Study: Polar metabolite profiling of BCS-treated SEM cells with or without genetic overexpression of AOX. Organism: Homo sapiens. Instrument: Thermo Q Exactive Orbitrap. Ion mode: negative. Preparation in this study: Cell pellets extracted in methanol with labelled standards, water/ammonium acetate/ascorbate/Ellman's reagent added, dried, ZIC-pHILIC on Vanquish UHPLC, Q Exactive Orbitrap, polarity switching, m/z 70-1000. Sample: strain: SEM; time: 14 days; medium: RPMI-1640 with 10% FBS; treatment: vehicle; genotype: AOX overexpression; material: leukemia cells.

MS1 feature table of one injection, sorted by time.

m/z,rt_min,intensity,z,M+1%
115.003,17.87,8.7e4,-,-
232.925,17.87,6.0e4,-,-
527.330,17.89,7.8e4,-,-
123.971,17.90,4.4e5,-,-
162.966,17.90,4.3e5,-,-
228.942,17.90,4.2e5,-,-
150.962,17.90,3.3e5,-,-
228.941,17.90,3.0e5,-,-
79.865,17.90,2.2e5,-,-
229.024,17.90,1.8e5,-,-
136.983,17.90,1.2e5,-,-
73.978,17.90,1.1e5,-,-
352.945,17.90,9.8e4,-,-
400.846,17.92,2.7e5,-,-
185.976,17.92,2.6e5,-,-
574.821,17.92,2.1e5,-,-
228.841,17.92,1.7e5,-,-
182.923,17.92,1.5e5,-,-
230.947,17.92,1.4e5,-,-
103.413,17.92,1.4e5,-,-
248.895,17.92,1.3e5,-,-
185.112,17.92,1.3e5,-,-
226.018,17.92,1.0e5,-,-
458.908,17.92,9.2e4,-,-
72.534,17.92,9.0e4,-,-
498.818,17.94,1.2e5,-,-
348.911,17.94,6.5e4,-,-
402.884,17.95,6.9e5,-,-
269.958,17.95,6.6e5,-,-
686.781,17.95,5.3e5,-,-
246.898,17.95,3.9e5,-,-
286.890,17.95,3.8e5,-,-
188.930,17.95,2.7e5,-,-
458.826,17.95,2.2e5,-,-
646.791,17.95,1.7e5,-,-
699.777,17.95,1.6e5,-,-
70.312,17.95,1.2e5,-,-
399.884,17.95,1.1e5,-,-
354.860,17.95,1.0e5,-,-
527.330,17.95,9.9e4,-,-
277.145,17.95,8.3e4,-,-
237.932,17.97,1.9e5,-,-
294.876,17.97,1.4e5,-,-
256.926,17.97,1.2e6,-,-
336.900,17.97,1.1e6,-,-
362.891,17.97,8.8e5,-,-
163.963,17.97,7.6e5,-,-
950.692,17.97,7.5e5,-,-
772.249,17.97,6.3e5,2,64
732.094,17.97,5.9e5,-,-
468.855,17.97,5.8e5,-,-
180.926,17.97,3.6e5,-,-
99.006,17.97,3.6e5,-,-
343.897,17.97,3.5e5,-,-
620.815,17.97,3.2e5,-,-
124.972,17.97,3.1e5,-,-
567.831,17.97,3.0e5,-,-
832.744,17.97,2.6e5,-,-
91.638,17.97,1.8e5,-,-
667.285,17.97,1.7e5,-,-
73.978,17.97,1.7e5,-,-
732.429,17.97,1.7e5,-,-
163.017,17.97,1.4e5,-,-
374.888,17.97,1.1e5,-,-
614.305,17.97,9.9e4,-,-
83.726,17.97,8.9e4,-,-
527.830,17.97,8.7e4,-,-
378.910,17.97,6.5e4,-,-
548.828,17.99,3.5e5,-,-
654.792,17.99,2.3e5,-,-
334.929,17.99,1.8e5,-,-
372.894,17.99,1.7e5,-,-
683.778,17.99,1.3e5,-,-
481.887,17.99,5.7e4,-,-
441.864,18.00,1.2e6,-,-
402.872,18.00,9.5e5,-,-
296.919,18.00,9.2e5,-,-
368.884,18.00,9.0e5,-,-
838.062,18.00,7.7e5,-,-
666.282,18.00,7.1e5,-,-
983.677,18.00,6.8e5,-,-
873.383,18.00,6.6e5,-,-
754.087,18.00,6.4e5,-,-
767.418,18.00,6.1e5,-,-
508.836,18.00,5.5e5,-,-
673.799,18.00,4.6e5,-,-
633.797,18.00,3.9e5,-,-
79.865,18.00,3.0e5,-,-
454.351,18.00,2.6e5,-,-
898.210,18.00,2.6e5,-,-
176.976,18.00,2.5e5,-,-
860.387,18.00,1.7e5,-,-
82.087,18.00,1.6e5,-,-
600.817,18.00,1.5e5,-,-
101.989,18.00,1.4e5,-,-
334.733,18.00,1.4e5,-,-
417.861,18.00,1.2e5,-,-
87.974,18.00,1.2e5,-,-
72.534,18.00,1.1e5,-,-
401.079,18.00,1.1e5,-,-
